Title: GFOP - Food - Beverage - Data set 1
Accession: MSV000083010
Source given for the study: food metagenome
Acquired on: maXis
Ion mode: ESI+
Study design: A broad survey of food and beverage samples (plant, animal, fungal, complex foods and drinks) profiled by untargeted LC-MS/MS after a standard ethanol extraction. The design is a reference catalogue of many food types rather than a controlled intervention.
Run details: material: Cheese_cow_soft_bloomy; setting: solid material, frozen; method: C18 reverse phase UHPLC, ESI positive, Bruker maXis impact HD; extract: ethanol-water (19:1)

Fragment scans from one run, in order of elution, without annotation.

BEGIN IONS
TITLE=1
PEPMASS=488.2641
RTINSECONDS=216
84.0436 18
86.0956 33
102.0536 26
132.1006 7
139.0481 7
155.1161 8
157.0585 20
166.0475 11
181.0583 29
183.1099 20
198.0838 9
199.0686 52
200.1363 25
209.0526 21
216.0948 38
226.0790 81
227.0652 16
228.1311 7
244.0892 100
245.0920 12
245.1824 24
294.1405 56
295.1433 9
311.1663 9
312.1512 10
339.1612 7
357.1714 9
407.2224 8
END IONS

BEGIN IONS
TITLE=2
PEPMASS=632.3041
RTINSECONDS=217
84.0437 6
86.0955 11
102.0536 22
132.0998 24
167.0791 4
197.1256 39
213.0825 8
215.1358 100
216.1398 10
225.1199 24
226.1214 6
229.1523 7
231.0947 17
241.0783 21
243.1303 85
244.1297 16
259.0886 35
261.1392 7
326.1672 6
354.1601 25
355.1644 5
372.1709 36
373.1749 6
390.1812 8
405.2448 7
483.2009 7
501.2101 8
632.3062 6
END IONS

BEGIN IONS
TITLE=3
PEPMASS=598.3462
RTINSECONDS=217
101.0694 3
129.1005 4
130.0480 4
147.0743 26
216.0953 3
216.1313 4
227.0990 7
244.1257 100
245.1285 13
311.1666 4
416.2080 4
544.3002 3
END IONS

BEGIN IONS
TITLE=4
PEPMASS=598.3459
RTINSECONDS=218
70.0646 3
86.0954 3
101.0696 4
129.1002 4
130.0476 5
147.0741 27
216.0943 4
216.1306 4
227.0993 8
244.1253 100
245.1281 14
311.1665 4
416.2079 4
544.2999 4
END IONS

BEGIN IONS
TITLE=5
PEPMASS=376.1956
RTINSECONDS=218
70.0650 22
84.0432 45
84.0797 20
86.0954 45
101.0697 10
102.0538 11
110.0693 100
120.0788 31
129.0642 8
129.1005 76
166.0590 15
176.1152 29
181.0574 12
197.1256 41
198.0833 8
209.0879 11
215.1362 12
223.1507 9
226.0797 8
226.1140 20
234.1212 8
235.1139 13
244.1242 11
251.1465 10
263.1346 61
264.1363 11
337.1454 9
354.1692 8
END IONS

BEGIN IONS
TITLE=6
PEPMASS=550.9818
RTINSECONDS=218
70.0645 9
84.0799 7
115.0855 5
129.1001 44
130.0474 11
136.0732 5
147.0741 40
169.1308 11
185.1621 6
197.1256 7
198.1206 9
216.1308 33
226.1152 18
227.0994 16
233.1242 11
243.1402 5
244.1252 100
245.1280 13
256.1616 8
297.1877 15
315.1971 24
354.2079 15
369.2440 13
400.2849 6
425.2440 12
428.2793 21
524.3099 12
525.3243 9
END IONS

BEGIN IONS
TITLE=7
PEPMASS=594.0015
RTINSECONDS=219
70.0649 5
115.0845 4
129.0999 14
130.0478 7
136.0728 4
147.0737 30
169.1308 4
198.1200 4
216.0952 4
216.1300 5
226.1154 10
227.0992 9
233.1250 5
244.1252 100
245.1283 11
326.1783 5
327.1603 4
327.1960 4
344.1875 4
354.2080 8
407.2331 4
425.2442 11
426.2331 6
443.2553 6
524.3083 5
539.3121 5
540.3065 4
556.3343 7
END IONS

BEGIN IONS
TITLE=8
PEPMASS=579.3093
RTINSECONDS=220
136.0734 100
137.0765 9
147.0419 6
155.0788 5
169.1311 20
175.1171 8
181.0945 48
182.0972 5
197.1253 12
202.0825 5
230.1091 5
258.0728 6
258.1042 7
264.1300 8
275.0982 11
292.1247 37
293.1277 7
354.2074 10
369.2304 7
369.7344 3
371.2342 6
411.2281 12
421.1645 11
428.2545 23
429.2571 5
524.3095 4
541.3367 18
542.3392 6
END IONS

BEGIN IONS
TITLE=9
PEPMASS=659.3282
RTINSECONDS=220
171.1099 4
217.1301 21
218.1334 3
245.1099 100
246.1133 13
268.1611 11
387.2331 5
392.1754 7
415.2276 5
489.2265 24
490.2296 7
560.2617 4
659.3283 4
END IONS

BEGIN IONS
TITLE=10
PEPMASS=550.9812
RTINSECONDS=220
70.0634 11
115.0841 6
129.1001 44
130.0468 11
147.0738 38
169.1297 6
197.1239 7
198.1227 12
212.0991 6
216.1305 31
226.1151 21
227.1017 14
229.1509 12
233.1255 6
244.1257 100
245.1105 16
256.1637 8
297.1877 12
311.2056 7
315.1970 24
354.2097 12
357.2020 10
369.2426 13
425.2429 9
428.2794 12
524.3090 9
525.3270 9
548.3432 6
END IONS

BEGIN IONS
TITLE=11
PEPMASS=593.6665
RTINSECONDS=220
86.0956 6
129.1002 4
136.0733 100
137.0761 8
147.0743 3
148.0578 6
171.1100 7
193.0948 4
221.0898 5
244.1252 8
245.1094 5
249.1558 14
261.1404 22
277.1497 6
334.1705 38
335.1735 7
419.2570 7
447.2520 4
END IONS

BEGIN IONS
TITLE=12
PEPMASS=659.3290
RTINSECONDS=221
70.0648 4
171.1102 4
217.1302 22
218.1330 3
245.1099 100
246.1131 13
268.1614 11
387.2328 4
392.1754 8
415.2270 4
489.2263 22
490.2292 6
560.2615 3
659.3286 4
END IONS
